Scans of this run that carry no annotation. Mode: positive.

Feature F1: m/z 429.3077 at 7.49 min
peak_mz = 411.290 315.234 412.291 267.179 393.277 229.157 285.186 183.120 185.133 149.100 297.215 295.206 249.167 173.098 243.176 209.152 171.122 211.145 183.139 121.067 133.104 109.066 281.194 201.165 163.113 181.124 107.084 413.300 147.117 203.149 207.140 223.155 191.150 253.196 161.097 157.102
abundance = 100 45 36 35 34 33 30 27 22 21 21 21 20 20 19 19 18 18 18 17 17 17 15 15 14 14 14 14 14 14 13 13 13 13 12 12

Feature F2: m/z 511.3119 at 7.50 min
peak_mz = 339.290 340.292 155.011 98.985 135.117 265.258 173.021 121.103 341.303 109.103 184.072 111.118 107.088 149.135 195.116 163.149
abundance = 100 21 16 10 6 6 5 4 4 4 3 3 3 2 2 2

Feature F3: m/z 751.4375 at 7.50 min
peak_mz = 751.427 419.280 491.258 184.076 104.108 281.174 501.228 283.152 321.243 273.199 492.267 522.358 622.028 420.267 493.286 267.153 504.353 501.193 523.354 291.197 145.101 163.078 212.140
abundance = 100 21 21 14 11 10 10 9 8 8 7 7 6 6 6 6 6 6 6 5 5 5 5

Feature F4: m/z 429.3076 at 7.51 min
peak_mz = 411.289 267.175 393.278 229.159 285.186 173.097 315.233 199.150 185.135 412.292 109.067 211.150 165.129 297.223 157.103 295.205 279.208 121.066 145.101 107.086 215.144 268.176 243.178 181.124 159.118 163.111 149.097 239.180 171.118 183.120 249.164 183.136 225.165 147.120 151.114 159.081
abundance = 100 50 42 41 41 39 33 29 28 27 25 24 21 20 20 18 18 18 18 18 16 15 14 14 14 13 13 13 13 13 13 13 13 12 12 12

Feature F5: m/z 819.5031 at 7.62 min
peak_mz = 491.262 817.480 569.293 817.633 816.637 163.113 255.204 463.147 657.428 189.111 816.460 123.120 570.295 169.021 445.133 321.241 524.217 135.120 115.087 492.262
abundance = 100 64 42 38 25 19 18 18 18 18 17 15 15 15 15 15 14 13 13 13

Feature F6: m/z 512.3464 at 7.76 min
peak_mz = 184.073 136.042 494.326 341.285 154.052 135.116 191.143 145.101 367.182 187.147 339.292 229.193 109.108 110.066 121.103 177.122 149.134 217.206 164.153 496.313 495.323 510.359 241.160 236.090 95.088 213.163 98.986 123.121 323.280 137.045 340.291 161.133 231.176 201.161 215.182 91.058
abundance = 100 100 46 39 26 22 21 20 18 17 17 16 16 15 15 14 14 13 13 13 12 12 12 12 12 12 11 11 11 10 10 10 10 10 10 9

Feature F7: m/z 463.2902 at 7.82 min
peak_mz = 337.274 338.279 98.985 127.017 183.044 155.010 109.103 201.053 95.087 107.087 147.119 161.136 263.240 133.101 123.119 135.117 149.132 105.072 175.149 119.088 137.133 339.286 93.072 264.243 151.146
abundance = 100 22 12 12 10 9 9 8 8 6 5 5 5 5 5 4 4 4 3 3 3 3 3 3 2

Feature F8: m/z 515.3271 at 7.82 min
peak_mz = 515.320 236.094 144.081 177.129 512.337 494.323 159.118 135.120 203.056 495.331 342.290 513.348 323.270 136.043 161.132 154.051 163.115 341.292 119.086 213.168 189.166 215.182 272.985 163.148 218.083 95.088 137.095 318.169 262.111 149.135 341.267 237.098 231.178 245.192 147.117 175.153
abundance = 100 10 10 8 7 6 6 6 5 5 5 5 5 4 4 4 4 4 4 4 4 3 3 3 3 3 3 3 2 2 2 2 2 2 2 2

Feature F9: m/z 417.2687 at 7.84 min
peak_mz = 315.230 357.241 177.094 339.238 161.138 215.187 293.181 175.149 415.249 316.239 109.103 213.164 201.164 133.100 137.054 107.086 342.276 340.218 187.149 178.180 97.067 135.116 105.065 192.111 159.121 162.132 117.080 193.044 98.989 191.100 148.122 371.190
abundance = 100 38 29 26 21 20 19 17 15 14 14 14 13 13 13 12 12 10 10 10 9 9 8 8 8 8 8 8 8 8 8 8

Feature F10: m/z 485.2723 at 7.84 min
peak_mz = 148.999 337.275 338.277 223.034 293.176 95.086 147.117 109.098 161.133 133.104 105.073 263.239 150.005 135.122 97.103 468.277 339.274 151.149 121.108 230.082 359.260 377.268 163.157 123.114 148.003 107.089 134.113 483.320 137.054 91.057 475.998 337.182 469.282 175.144 349.205 171.125
abundance = 100 90 22 15 9 8 6 6 6 6 6 6 6 6 6 5 5 4 4 4 4 4 4 4 4 4 3 3 3 3 3 3 3 3 3 3

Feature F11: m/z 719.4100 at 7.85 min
peak_mz = 441.174 717.382 519.295 491.262 369.197 520.294 442.171 249.115 333.240 259.208 467.189 492.267 281.178 370.193 137.098 469.205 109.105 119.086 161.136 443.184 121.105 223.095 243.083 335.256 261.227 417.262 260.209 262.223 307.228 131.084 165.093 371.183 101.023 147.117 173.136 251.132
abundance = 100 97 45 43 17 17 17 16 13 12 10 10 9 8 8 7 7 7 7 7 7 7 6 6 6 6 6 5 5 5 5 5 5 5 4 4

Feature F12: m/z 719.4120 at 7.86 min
peak_mz = 717.383 491.260 249.111 467.191 441.173 492.265 469.204 519.296 281.173 259.208 442.178 147.118 468.198 307.230 417.261 257.137 251.128 338.273 557.369 520.294 171.119 469.270 161.131 207.142 175.123 242.200 507.252 333.241 227.130
abundance = 100 37 12 10 9 9 7 6 6 5 5 5 4 4 4 4 3 3 3 3 3 2 2 2 2 2 2 2 2

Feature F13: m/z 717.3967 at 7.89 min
peak_mz = 491.257 249.114 467.192 492.264 337.206 355.217 105.073 361.237 184.080 421.289 491.197 337.284 469.204 173.136 171.120 492.191 101.027 441.187 251.132 683.278
abundance = 100 56 48 33 28 24 24 20 18 18 18 18 18 17 17 16 16 16 15 15

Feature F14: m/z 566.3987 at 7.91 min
peak_mz = 165.092 427.357 166.098 205.124 428.368 177.095 151.080 179.109 191.108 426.351 337.217
abundance = 100 10 10 9 6 3 3 3 2 2 2

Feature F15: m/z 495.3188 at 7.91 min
peak_mz = 155.013 98.985 173.024 184.078 229.050 95.086 165.090 98.065 337.203 229.079 163.148 133.102 216.183 239.163
abundance = 100 33 11 9 8 7 5 4 4 4 4 4 3 3

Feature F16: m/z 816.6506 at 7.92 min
peak_mz = 255.212 239.240 798.626 417.258 256.216 799.627 401.299 109.031 674.514 383.277 161.131 145.104 335.255 337.163 181.054 421.287 127.037 285.187 533.251 109.102 349.224 402.295 489.366 173.140 257.212 335.178 209.080 418.271 257.247 417.358 160.135 273.234 227.182 523.280 162.132 369.240
abundance = 100 45 41 32 29 26 23 22 18 17 17 16 14 14 13 13 13 13 13 13 12 12 12 12 12 11 11 11 11 11 11 10 10 10 10 10

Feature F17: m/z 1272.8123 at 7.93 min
peak_mz = 416.351 401.289 255.211 417.350 398.344 145.051 816.631 155.071 817.643 402.295 239.241 274.225 673.506 501.212 383.266 1217.355 256.219 144.129 978.686 417.273
abundance = 100 82 80 65 49 37 31 30 23 22 22 20 18 18 17 15 14 14 14 13

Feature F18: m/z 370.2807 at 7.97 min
peak_mz = 121.066 122.074 238.258 93.071 156.996 165.128 311.948 269.945 204.109 173.135 205.198
abundance = 100 6 5 4 4 4 4 4 4 4 3

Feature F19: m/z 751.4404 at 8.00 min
peak_mz = 473.199 519.293 417.267 718.389 337.282 475.222 748.435 137.105 109.099 301.129
abundance = 100 53 27 24 19 16 16 16 16 15

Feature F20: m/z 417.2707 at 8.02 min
peak_mz = 155.012 315.231 183.042 357.239 316.231 358.244 339.230 98.982 161.136 271.188 363.307 109.106 357.205 93.070 387.335 337.132 107.087 388.303
abundance = 100 69 43 41 15 14 13 13 12 11 10 9 9 9 8 8 7 7

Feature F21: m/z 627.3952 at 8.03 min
peak_mz = 301.142 624.034 349.236 302.148 350.236 625.036 542.019 623.047 303.143 560.985 479.992 131.084 245.089 246.082 599.291 349.167 477.987 229.151 339.200 351.247 521.269 335.170 458.010 190.121
abundance = 100 65 65 15 13 11 8 6 6 5 5 4 4 4 4 4 4 4 3 3 3 3 3 3

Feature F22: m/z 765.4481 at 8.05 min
peak_mz = 765.438 297.171 491.264 763.426 663.371 515.235 492.274 763.500 161.127 492.191 497.323 745.427 505.383 311.258 417.261 98.970 312.263 121.097 622.042 449.183 298.175 337.270 491.138 762.516
abundance = 100 19 15 11 8 7 6 5 5 4 4 3 3 3 3 3 3 3 3 3 3 3 3 3

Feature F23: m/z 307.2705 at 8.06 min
peak_mz = 149.098 150.099 93.071 109.101 95.087 121.101 123.118 107.086 105.071 135.124 133.102 177.168 201.165 81.071 163.148 151.113 161.132 79.057 137.133 159.115 255.925 203.173 215.182 155.090 97.084 96.075 97.062 186.142 119.088 91.041
abundance = 100 20 19 18 16 16 14 12 9 7 7 6 5 5 5 5 5 4 4 4 4 4 4 3 3 3 3 3 3 3

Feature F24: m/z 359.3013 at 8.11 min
peak_mz = 135.118 149.134 107.087 121.103 95.087 109.102 163.149 147.118 133.102 93.072 177.129 195.139 249.187 105.071 175.150 189.164 203.181 187.150 161.135 123.117 181.123 159.117 323.278 119.086 173.133 163.113 136.121 149.099 177.165 153.094 209.154 341.283 145.102 235.170 151.114 205.162
abundance = 100 76 58 57 51 50 30 28 25 22 22 22 21 20 19 18 17 17 16 16 15 13 12 12 12 11 11 11 10 10 10 9 9 9 9 8

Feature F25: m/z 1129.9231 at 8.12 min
peak_mz = 359.295 360.298 341.284 323.274 195.140 342.289 249.187 263.202 149.134 209.155 223.171 177.165 361.302 245.227 169.124 191.181 163.149 237.186
abundance = 100 24 14 5 4 4 3 3 3 3 3 3 3 3 3 3 2 2

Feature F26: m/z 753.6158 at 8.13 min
peak_mz = 359.295 360.298 341.284 195.140 149.134 323.273 163.150 249.186 263.202 135.118 209.155 177.166 181.124 223.171 203.181 277.217 205.161 245.228 235.171 109.102 121.102 191.181 342.288 217.197 189.166 237.186 324.276 151.113 231.212 205.197 169.124 219.176 167.108 95.087 361.304 137.135
abundance = 100 26 18 14 13 12 12 10 10 10 9 8 6 5 5 5 5 5 5 5 4 4 4 4 4 4 4 4 3 3 3 3 3 3 3 2

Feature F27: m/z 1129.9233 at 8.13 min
peak_mz = 359.295 360.298 341.284 323.275 195.139 249.187 361.301 209.156 342.288 149.133 263.202 223.170 163.150 245.229 177.165 169.125 191.181 237.185
abundance = 100 26 15 6 4 4 4 4 4 4 4 3 3 3 3 3 3 2

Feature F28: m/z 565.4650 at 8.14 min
peak_mz = 359.296 149.132 195.139 163.150 360.298 135.118 323.276 249.187 175.153 191.177 177.166 109.102 189.169 341.285 95.086 121.101 209.155 133.102 205.162 165.095 153.091 203.182 161.134 235.174 182.131 196.143 263.200 151.147 147.122 150.137 181.127 231.174 119.090 141.095 223.174 137.133
abundance = 100 40 38 28 26 22 19 19 18 18 18 16 16 16 14 13 13 13 12 12 12 11 9 9 8 8 8 8 8 7 7 7 7 7 7 6

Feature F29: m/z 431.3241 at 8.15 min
peak_mz = 299.238 187.151 395.298 147.118 413.305 173.135 370.352 414.330 281.229 151.079 148.114 273.224 133.103 159.118 161.134 215.148 300.239 213.165 231.176 241.194 317.247 175.146 188.155 107.084 135.115 185.134 199.149 371.356 255.212 287.201 131.086 205.123 415.334 123.117 302.284 396.299
abundance = 100 57 53 53 51 48 40 38 35 34 30 30 28 22 21 20 19 18 18 17 17 16 16 16 16 16 16 15 15 15 14 14 13 13 12 12

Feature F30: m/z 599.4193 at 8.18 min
peak_mz = 221.155 165.093 203.144 247.170 145.104 287.205 222.158 147.082 211.150 183.118 365.245 157.102 121.103 151.077 163.113 171.116 299.201 391.266 185.134 166.094 137.096 207.140 191.109 313.217 419.294 209.134 427.286 119.085 197.134 507.354 181.125 133.103 327.238 159.118 123.081 223.149
abundance = 100 46 36 22 14 13 12 11 10 9 8 7 7 7 6 6 6 6 6 5 5 5 5 5 5 5 5 5 5 4 4 4 4 4 4 4

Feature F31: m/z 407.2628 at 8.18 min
peak_mz = 113.001 169.026 225.048 121.101 299.050 183.032 319.194 145.091 181.045 95.089 205.124 165.088
abundance = 100 78 14 7 7 6 6 6 5 5 5 5

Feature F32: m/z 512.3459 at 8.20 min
peak_mz = 494.326 177.131 236.092 323.274 341.285 495.322 147.120 163.151 191.144 189.168 203.176 227.182 136.122 109.104 136.043 107.086 187.147 135.119 217.190 154.052 213.167 175.146 218.083 262.109 330.168 177.165 318.180 121.102 342.286 159.117 372.215 149.127 179.148 386.225 133.106 161.132
abundance = 100 51 50 45 44 28 26 25 22 21 19 19 17 16 16 16 15 15 15 14 14 13 13 13 13 13 13 13 13 13 13 12 12 11 11 10

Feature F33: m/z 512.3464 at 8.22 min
peak_mz = 494.327 341.284 236.093 323.273 177.129 495.330 135.118 149.134 154.050 163.149 250.109 136.042 121.102 189.165 191.143 318.173 203.183 107.087 342.288 161.134 159.118 324.281 227.181 187.150 213.165 218.085 231.176 147.118 330.171 217.197 177.166 163.115 95.086 175.151 241.197 133.103
abundance = 100 52 52 43 38 35 33 32 31 21 20 19 18 17 17 17 15 15 15 14 14 14 14 14 14 14 14 13 12 12 12 11 11 11 10 10

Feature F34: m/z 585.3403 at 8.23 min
peak_mz = 341.305 267.273 342.308 558.022 285.281 95.085 109.103 123.118 476.002 268.270 111.117 286.284 97.102 151.150 191.000 125.133 135.120 559.034 125.095 145.103 209.024
abundance = 100 28 22 12 11 11 9 8 6 6 5 5 4 4 4 3 3 2 2 2 2

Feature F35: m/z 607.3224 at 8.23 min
peak_mz = 381.296 382.302 548.240 249.005 566.253 230.996 607.327 549.251 156.051 584.263 591.342 589.305 489.321 326.172 201.059 186.048 341.049 153.047 197.135 212.941 184.047 306.196 509.361 604.417 586.788 314.189 219.038 541.341 550.250 583.334 184.073 173.138 305.165
abundance = 100 32 15 13 10 8 8 7 5 5 5 5 4 4 4 4 4 3 3 3 3 3 3 3 3 3 3 3 3 3 3 3 3

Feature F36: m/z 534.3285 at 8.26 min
peak_mz = 184.074 319.223 516.305 320.230 185.130 265.259 153.095 119.089 239.086 104.112 517.297 165.090 279.232
abundance = 100 26 23 20 19 19 18 15 15 14 13 12 12

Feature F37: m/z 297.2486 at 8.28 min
peak_mz = 147.119 105.073 107.088 95.087 91.057 119.087 131.088 93.071 148.122 167.144 243.205 121.107 145.098 123.117 149.132 135.119 181.165 279.235 161.134 153.127 165.130 159.121 163.144 109.103 81.070 92.060 151.115 97.064 201.161 106.070 99.081 109.068 120.090 97.100 149.099 146.080
abundance = 100 49 48 46 43 30 25 24 23 22 19 16 15 14 14 13 13 12 12 12 11 11 11 11 10 9 8 8 8 7 7 7 7 6 6 6

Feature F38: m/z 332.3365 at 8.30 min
peak_mz = 119.087 212.239 120.092 117.070 91.055 213.246 104.065 214.252 118.073 259.125 240.261
abundance = 100 21 13 11 8 6 4 3 3 2 2

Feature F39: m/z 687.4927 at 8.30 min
peak_mz = 391.246 319.226 392.248 320.226 331.223 393.253 184.073 353.200 321.233
abundance = 100 46 18 9 8 5 4 3 2

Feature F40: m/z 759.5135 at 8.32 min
peak_mz = 391.247 392.250 184.072 177.094 135.081 335.263 337.279 331.215 604.294 204.976 353.197 393.253 163.149 519.299 602.007 127.048 155.080 199.098 105.072 467.197
abundance = 100 17 10 4 4 4 4 3 3 3 3 3 3 3 3 3 2 2 2 2

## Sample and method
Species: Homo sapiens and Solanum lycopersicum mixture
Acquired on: maXis
Extract: 70/30 methanol/water, SPE Oasis HLB
Serum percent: 0
Material: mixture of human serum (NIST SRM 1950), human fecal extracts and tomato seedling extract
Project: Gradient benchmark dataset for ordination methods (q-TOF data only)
